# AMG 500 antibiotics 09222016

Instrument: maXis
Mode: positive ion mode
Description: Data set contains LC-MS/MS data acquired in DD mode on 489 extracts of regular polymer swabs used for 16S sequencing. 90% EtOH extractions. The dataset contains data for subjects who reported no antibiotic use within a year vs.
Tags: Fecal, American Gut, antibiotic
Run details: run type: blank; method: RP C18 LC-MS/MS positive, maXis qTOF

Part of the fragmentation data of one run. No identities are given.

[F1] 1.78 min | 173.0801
```text
84.9593 : 12%
107.9495 : 16%
115.0363 : 8%
117.9317 : 8%
122.0133 : 15%
125.9589 : 10%
127.9999 : 11%
131.9329 : 16%
138.9925 : 12%
149.9386 : 19%
150.0128 : 28%
150.9406 : 9%
167.9494 : 15%
173.0796 : 100%
```

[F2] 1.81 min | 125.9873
```text
84.9598 : 100%
102.9515 : 28%
102.9694 : 36%
120.9822 : 7%
```

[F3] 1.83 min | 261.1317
```text
129.9036 : 12%
152.9188 : 13%
190.8733 : 19%
217.0197 : 14%
237.9688 : 8%
244.9309 : 6%
254.8981 : 14%
261.1341 : 100%
```

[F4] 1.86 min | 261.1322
```text
84.9605 : 9%
182.9783 : 11%
208.9657 : 11%
226.9868 : 6%
236.8869 : 8%
236.9790 : 7%
257.9982 : 7%
259.1195 : 5%
261.1337 : 100%
```

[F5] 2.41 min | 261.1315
```text
121.9614 : 13%
128.9116 : 12%
132.9868 : 13%
139.1440 : 11%
148.0618 : 9%
200.1777 : 12%
219.9298 : 9%
255.8938 : 5%
256.8860 : 11%
259.1160 : 10%
261.1335 : 100%
```

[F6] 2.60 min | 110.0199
```text
77.9986 : 4%
86.0036 : 4%
87.0043 : 100%
87.0620 : 4%
94.9899 : 5%
95.0116 : 11%
96.0099 : 69%
99.0125 : 3%
105.0160 : 20%
106.0158 : 4%
107.0138 : 4%
```

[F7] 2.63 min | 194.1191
```text
107.0490 : 11%
107.9640 : 28%
109.9612 : 12%
123.9625 : 8%
131.9497 : 10%
133.9202 : 12%
135.0460 : 17%
149.0061 : 13%
153.9632 : 14%
154.9645 : 12%
169.9538 : 21%
188.9217 : 17%
190.9861 : 12%
194.1177 : 100%
```

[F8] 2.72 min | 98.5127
```text
86.9904 : 16%
87.0044 : 100%
88.9523 : 15%
96.0109 : 63%
97.0115 : 18%
```

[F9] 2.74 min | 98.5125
```text
86.0069 : 14%
87.0054 : 100%
96.0105 : 53%
```

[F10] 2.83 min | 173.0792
```text
81.0705 : 9%
90.9044 : 16%
109.1000 : 9%
118.9101 : 7%
131.9309 : 24%
138.0341 : 8%
140.9509 : 7%
149.9414 : 35%
149.9963 : 8%
150.0178 : 19%
151.9427 : 9%
167.9505 : 30%
168.0241 : 7%
173.0774 : 100%
```

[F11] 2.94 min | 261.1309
```text
97.9612 : 24%
104.0345 : 27%
198.1890 : 20%
208.8935 : 22%
234.8681 : 22%
237.9443 : 18%
259.1113 : 100%
```

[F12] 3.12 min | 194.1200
```text
87.0447 : 13%
89.0589 : 10%
107.0331 : 8%
107.0494 : 6%
107.0714 : 10%
107.9587 : 4%
135.0486 : 9%
155.9769 : 11%
194.1180 : 100%
```

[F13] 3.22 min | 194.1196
```text
89.0627 : 16%
107.0516 : 22%
109.9593 : 17%
135.0443 : 81%
151.9532 : 15%
167.0637 : 9%
170.9861 : 18%
177.1137 : 5%
188.9218 : 12%
188.9574 : 10%
194.1167 : 100%
```

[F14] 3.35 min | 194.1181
```text
83.0702 : 12%
89.0613 : 9%
131.9481 : 9%
135.0432 : 45%
149.0250 : 10%
152.9516 : 11%
166.1302 : 10%
170.9442 : 7%
194.1203 : 100%
```

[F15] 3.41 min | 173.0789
```text
84.9378 : 11%
97.9739 : 13%
105.9848 : 19%
108.9165 : 20%
109.9557 : 19%
120.0257 : 13%
125.9564 : 20%
131.9288 : 13%
144.9824 : 14%
149.9448 : 25%
149.9751 : 14%
155.9819 : 15%
173.0793 : 100%
```

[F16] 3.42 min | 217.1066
```text
110.9121 : 5%
112.9749 : 7%
147.0757 : 8%
151.9380 : 19%
176.0868 : 6%
193.0991 : 8%
198.1838 : 9%
206.9855 : 6%
217.1042 : 100%
```

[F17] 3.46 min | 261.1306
```text
88.0732 : 8%
121.9711 : 6%
149.0113 : 6%
204.0248 : 6%
208.8786 : 3%
214.9256 : 4%
215.0671 : 5%
238.8884 : 8%
259.1197 : 12%
261.1282 : 100%
```

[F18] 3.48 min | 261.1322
```text
84.9586 : 7%
107.0868 : 16%
113.9651 : 11%
114.8924 : 3%
132.9710 : 7%
193.0006 : 12%
203.8858 : 10%
237.8960 : 9%
242.2879 : 7%
249.9082 : 4%
259.1136 : 10%
261.1324 : 100%
```

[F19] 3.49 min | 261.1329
```text
132.1058 : 9%
160.8212 : 9%
194.9433 : 10%
196.0245 : 9%
261.1325 : 100%
```

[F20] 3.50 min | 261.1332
```text
87.0445 : 7%
146.1268 : 9%
159.9215 : 7%
203.2224 : 5%
204.9354 : 4%
207.0333 : 7%
214.9265 : 9%
226.1867 : 11%
241.2690 : 6%
259.1155 : 14%
261.1298 : 100%
```

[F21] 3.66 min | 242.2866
```text
79.0533 : 10%
160.9475 : 15%
178.9562 : 14%
216.0082 : 19%
218.1222 : 16%
220.8813 : 13%
229.8755 : 15%
242.2867 : 100%
```

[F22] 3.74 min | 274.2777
```text
85.1014 : 5%
88.0764 : 10%
123.0787 : 4%
177.8054 : 6%
178.1054 : 6%
230.2418 : 7%
250.9451 : 5%
269.9200 : 5%
274.2769 : 100%
```

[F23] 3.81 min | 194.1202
```text
81.0752 : 17%
87.0462 : 15%
107.9594 : 15%
135.0450 : 100%
137.1422 : 15%
151.9496 : 9%
154.0466 : 13%
154.9780 : 13%
```

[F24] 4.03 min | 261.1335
```text
147.1039 : 12%
208.8750 : 10%
209.8868 : 4%
210.9347 : 9%
218.9110 : 7%
231.9010 : 6%
241.2810 : 10%
249.9109 : 8%
259.1146 : 9%
261.1312 : 100%
```

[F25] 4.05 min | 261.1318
```text
99.0791 : 6%
203.8849 : 10%
214.9239 : 6%
226.8997 : 6%
232.9635 : 10%
243.9457 : 4%
245.8669 : 7%
250.9045 : 5%
251.1522 : 3%
254.9089 : 9%
256.9280 : 5%
261.1339 : 100%
```

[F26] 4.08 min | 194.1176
```text
89.0559 : 9%
107.9587 : 17%
123.9678 : 11%
133.0867 : 13%
135.0457 : 35%
143.9791 : 9%
151.9524 : 10%
152.1402 : 8%
165.0077 : 9%
168.9524 : 13%
169.9623 : 11%
170.9792 : 9%
178.9190 : 9%
194.1192 : 100%
```

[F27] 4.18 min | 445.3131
```text
114.0500 : 5%
130.9324 : 3%
162.1429 : 4%
202.1019 : 4%
205.1915 : 4%
251.0846 : 4%
401.7949 : 3%
409.0604 : 4%
416.2360 : 4%
422.7887 : 4%
423.9851 : 4%
443.3145 : 4%
443.8095 : 4%
445.3170 : 100%
```

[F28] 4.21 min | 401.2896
```text
109.0985 : 9%
123.1189 : 14%
133.0887 : 8%
162.9718 : 9%
305.1966 : 19%
305.7670 : 20%
332.8632 : 9%
333.0309 : 10%
355.8322 : 8%
357.2292 : 10%
359.8634 : 10%
383.8946 : 14%
399.2737 : 40%
401.2906 : 100%
```

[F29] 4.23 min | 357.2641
```text
95.0899 : 3%
155.0538 : 2%
155.9625 : 3%
176.9885 : 2%
191.0289 : 2%
197.9783 : 3%
211.7949 : 3%
239.1499 : 2%
259.1757 : 3%
309.0715 : 2%
331.8235 : 3%
344.8403 : 2%
355.2502 : 25%
357.2637 : 100%
```

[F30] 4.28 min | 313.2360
```text
94.0643 : 8%
127.0198 : 10%
143.9696 : 9%
193.0676 : 8%
193.1453 : 9%
290.9033 : 14%
291.0386 : 3%
304.8629 : 6%
313.2356 : 100%
```

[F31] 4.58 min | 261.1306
```text
121.9679 : 7%
228.9168 : 8%
232.9087 : 10%
236.8872 : 9%
238.9517 : 8%
250.9044 : 9%
259.1184 : 23%
261.1319 : 100%
```

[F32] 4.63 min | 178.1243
```text
91.0552 : 15%
119.0511 : 12%
136.0823 : 5%
155.9763 : 8%
165.0718 : 15%
178.1265 : 100%
```

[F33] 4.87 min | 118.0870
```text
103.0157 : 14%
118.0859 : 100%
```

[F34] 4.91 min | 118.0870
```text
94.9433 : 4%
114.9600 : 17%
118.0885 : 100%
```

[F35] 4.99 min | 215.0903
```text
86.0980 : 4%
133.0743 : 8%
168.9486 : 5%
172.9061 : 6%
215.0916 : 100%
```

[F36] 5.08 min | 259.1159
```text
98.0728 : 11%
112.1111 : 13%
188.9079 : 10%
214.8811 : 9%
219.2096 : 12%
220.8834 : 14%
225.8934 : 5%
231.9075 : 7%
232.9135 : 12%
249.9135 : 9%
259.1176 : 100%
```

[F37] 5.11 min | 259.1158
```text
121.1019 : 4%
167.0630 : 9%
253.9137 : 11%
259.1161 : 100%
```

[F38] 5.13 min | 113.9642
```text
80.9961 : 19%
90.0031 : 47%
90.0679 : 5%
90.9478 : 15%
90.9991 : 18%
99.0068 : 66%
101.0057 : 23%
102.0100 : 53%
108.0111 : 100%
108.9575 : 8%
113.9662 : 46%
```

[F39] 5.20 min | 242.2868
```text
85.0996 : 15%
125.1317 : 7%
174.8978 : 6%
183.1184 : 5%
237.9354 : 8%
242.2873 : 100%
```

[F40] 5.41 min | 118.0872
```text
85.9442 : 8%
118.0872 : 100%
```

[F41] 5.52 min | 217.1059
```text
114.9767 : 7%
217.1064 : 100%
```

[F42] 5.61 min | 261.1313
```text
177.1136 : 10%
221.1664 : 8%
221.8987 : 9%
231.9087 : 5%
243.1404 : 10%
244.1720 : 9%
259.1184 : 16%
261.1321 : 100%
```

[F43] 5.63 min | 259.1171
```text
100.0522 : 7%
200.9250 : 4%
210.0341 : 10%
213.1254 : 11%
240.2720 : 12%
259.1164 : 100%
```

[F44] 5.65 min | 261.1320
```text
121.9660 : 3%
137.9511 : 6%
157.0733 : 7%
190.8705 : 8%
215.9717 : 3%
229.1416 : 4%
238.8789 : 9%
254.9041 : 3%
259.1206 : 12%
261.1327 : 100%
```

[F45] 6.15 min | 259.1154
```text
87.0413 : 14%
107.0886 : 12%
208.1424 : 8%
224.1390 : 9%
248.8839 : 15%
259.1175 : 100%
```

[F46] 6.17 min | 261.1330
```text
165.0360 : 7%
221.8923 : 4%
236.8766 : 6%
259.0821 : 5%
259.1120 : 18%
261.1299 : 100%
```

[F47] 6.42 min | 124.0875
```text
84.0467 : 11%
124.0872 : 100%
```

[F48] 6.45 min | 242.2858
```text
188.9885 : 6%
217.9542 : 3%
219.8778 : 5%
242.2875 : 100%
```

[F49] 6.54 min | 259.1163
```text
89.0579 : 9%
163.1397 : 9%
171.0842 : 8%
240.2725 : 16%
257.2528 : 16%
259.1169 : 100%
```

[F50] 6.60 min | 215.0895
```text
156.9622 : 8%
205.0340 : 16%
215.0876 : 100%
```

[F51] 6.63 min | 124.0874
```text
97.0737 : 13%
124.0872 : 100%
```

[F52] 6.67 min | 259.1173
```text
156.1314 : 13%
259.1172 : 100%
```

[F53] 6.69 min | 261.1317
```text
109.0987 : 8%
259.1193 : 13%
261.1324 : 100%
```

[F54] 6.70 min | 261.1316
```text
116.9706 : 6%
208.8793 : 13%
236.8798 : 15%
245.0799 : 11%
259.1157 : 19%
261.1312 : 100%
```

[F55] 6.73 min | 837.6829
```text
147.1189 : 1%
151.1800 : 1%
311.2969 : 4%
312.3012 : 4%
323.1707 : 1%
346.1382 : 1%
448.3776 : 1%
473.1727 : 1%
554.3972 : 1%
790.0179 : 1%
794.1171 : 1%
833.7263 : 2%
836.0331 : 2%
837.6819 : 100%
```

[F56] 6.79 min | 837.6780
```text
81.0299 : 1%
134.0859 : 1%
265.0462 : 1%
311.3022 : 3%
312.3013 : 2%
347.8051 : 1%
375.0462 : 1%
553.4053 : 2%
626.9789 : 1%
822.3295 : 1%
833.7307 : 1%
834.1617 : 1%
836.0626 : 1%
837.6810 : 100%
```

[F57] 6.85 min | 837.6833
```text
133.1009 : 1%
311.2981 : 2%
312.2012 : 1%
312.2977 : 3%
320.8094 : 1%
466.3497 : 1%
479.3375 : 1%
522.5146 : 1%
554.4227 : 1%
559.3253 : 1%
723.9153 : 1%
833.7114 : 1%
836.0768 : 1%
837.6826 : 100%
```

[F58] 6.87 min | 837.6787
```text
215.1778 : 1%
229.1429 : 1%
248.1508 : 1%
311.2939 : 4%
312.2982 : 4%
314.3035 : 1%
339.3046 : 1%
344.9847 : 1%
510.6979 : 1%
748.3773 : 1%
833.7341 : 1%
834.7349 : 1%
835.5024 : 1%
837.6791 : 100%
```

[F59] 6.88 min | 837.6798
```text
97.1032 : 1%
157.1307 : 1%
160.0800 : 1%
311.2945 : 3%
312.3041 : 1%
553.4172 : 1%
554.4069 : 1%
677.0009 : 1%
738.7832 : 1%
795.5741 : 1%
834.5759 : 1%
835.1694 : 1%
835.4894 : 1%
837.6793 : 100%
```

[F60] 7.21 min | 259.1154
```text
87.1040 : 7%
162.0656 : 7%
179.1417 : 4%
240.2270 : 6%
259.1147 : 100%
```
